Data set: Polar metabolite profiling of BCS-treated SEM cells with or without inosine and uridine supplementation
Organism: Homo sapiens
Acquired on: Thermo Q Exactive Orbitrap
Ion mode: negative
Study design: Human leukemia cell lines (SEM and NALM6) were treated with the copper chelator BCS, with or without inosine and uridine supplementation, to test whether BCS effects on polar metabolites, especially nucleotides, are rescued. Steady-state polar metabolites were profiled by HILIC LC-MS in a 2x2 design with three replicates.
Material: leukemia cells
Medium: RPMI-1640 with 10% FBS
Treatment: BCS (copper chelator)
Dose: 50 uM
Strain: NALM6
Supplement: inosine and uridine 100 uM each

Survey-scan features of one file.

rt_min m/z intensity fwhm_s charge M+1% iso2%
6.62 808.122 3.4e5 16 - - -
6.62 295.885 2.9e5 36 - - -
6.62 381.032 2.7e5 16 - - -
6.62 297.883 2.4e5 30 - - -
6.62 549.986 1.7e5 7 - - -
6.62 122.977 1.2e5 7 - - -
6.62 192.041 9.9e4 13 - - -
6.64 350.054 7.3e5 20 - - -
6.64 331.048 5.6e5 22 - - -
6.64 433.043 4.8e5 13 - - -
6.64 293.176 4.3e5 51 - - -
6.64 288.975 2.0e5 23 - - -
6.64 443.067 1.5e5 7 - - -
6.64 145.052 1.4e5 21 - - -
6.64 82.030 1.3e5 27 - - -
6.64 432.047 1.2e5 12 - - -
6.66 425.057 6.9e5 13 - - -
6.66 249.062 5.3e5 22 - - -
6.66 382.063 4.7e5 20 - - -
6.66 605.002 2.0e5 20 - - -
6.66 229.036 1.9e5 15 - - -
6.66 224.003 1.6e5 9 - - -
6.66 419.083 1.3e5 9 - - -
6.66 322.047 1.3e5 10 - - -
6.66 95.014 9.6e4 16 - - -
6.68 87.009 1.9e6 13 - - -
6.68 71.014 7.2e5 9 - - -
6.68 377.053 4.0e5 21 - - -
6.68 331.067 3.7e5 21 - - -
6.68 422.003 3.6e5 23 - - -
6.68 408.059 3.1e5 17 - - -
6.68 131.019 2.9e5 27 - - -
6.68 427.054 2.8e5 17 - - -
6.68 391.088 2.1e5 22 - - -
6.68 251.997 1.7e5 12 - - -
6.68 448.077 1.6e5 19 - - -
6.68 361.077 1.6e5 22 - - -
6.70 75.009 9.7e5 6 - - -
6.70 162.042 4.7e5 43 - - -
6.70 173.083 4.5e5 10 - - -
6.70 325.998 2.9e5 15 - - -
6.70 291.008 2.2e5 14 - - -
6.70 562.994 1.3e5 8 - - -
6.70 249.025 1.3e5 8 - - -
6.70 210.034 1.2e5 9 - - -
6.72 226.997 1.4e6 17 - - -
6.72 401.057 7.6e5 27 1 14 -
6.72 405.084 7.1e5 21 - - -
6.72 379.069 6.6e5 14 - - -
6.72 293.051 5.9e5 53 - - -
6.72 228.994 4.7e5 15 - - -
6.72 208.987 3.6e5 30 - - -
6.72 334.058 2.7e5 20 - - -
6.72 377.072 2.2e5 13 - - -
6.72 493.100 2.2e5 13 - - -
6.72 397.080 2.1e5 13 - - -
6.72 409.079 2.1e5 23 - - -
6.72 127.041 1.7e5 21 - - -
6.72 426.059 1.6e5 12 - - -
6.72 96.009 9.7e4 6 - - -
6.74 465.106 3.3e5 9 - - -
6.74 311.062 3.0e5 32 - - -
6.74 230.067 2.3e5 17 - - -
6.74 389.073 2.0e5 16 - - -
6.74 404.087 2.0e5 14 - - -
6.74 378.073 1.8e5 9 - - -
6.74 347.043 1.6e5 17 - - -
6.74 509.095 1.5e5 7 - - -
6.74 394.080 1.5e5 13 - - -
6.74 210.983 1.1e5 9 - - -
6.76 88.004 1.6e6 15 - - -
6.76 394.068 5.9e5 8 - - -
6.76 155.002 5.6e5 12 - - -
6.76 383.101 3.2e5 8 - - -
6.76 467.085 2.8e5 19 - - -
6.76 410.075 2.4e5 7 - - -
6.76 393.049 2.1e5 14 - - -
6.76 361.058 1.3e5 16 - - -
6.76 248.974 1.3e5 10 - - -
6.76 140.037 1.3e5 20 - - -
6.76 393.067 1.3e5 10 - - -
6.76 164.040 1.3e5 8 - - -
6.76 351.058 1.1e5 14 - - -
6.76 111.021 1.1e5 8 - - -
6.78 167.022 8.8e5 15 - - -
6.78 433.079 6.6e5 10 - - -
6.78 449.075 6.3e5 22 - - -
6.78 413.074 5.6e5 9 - - -
6.78 378.048 5.3e5 23 - - -
6.78 399.095 4.7e5 7 - - -
6.78 293.069 2.6e5 24 - - -
6.78 387.078 1.6e5 8 - - -
6.78 134.048 1.5e5 21 - - -
6.78 144.008 1.4e5 16 - - -
6.80 365.053 1.5e6 10 - - -
6.80 351.074 7.5e5 10 - - -
6.80 323.079 7.4e5 14 - - -
6.80 369.084 6.9e5 9 - - -
6.80 201.053 6.2e5 14 - - -
6.80 477.069 5.3e5 29 - - -
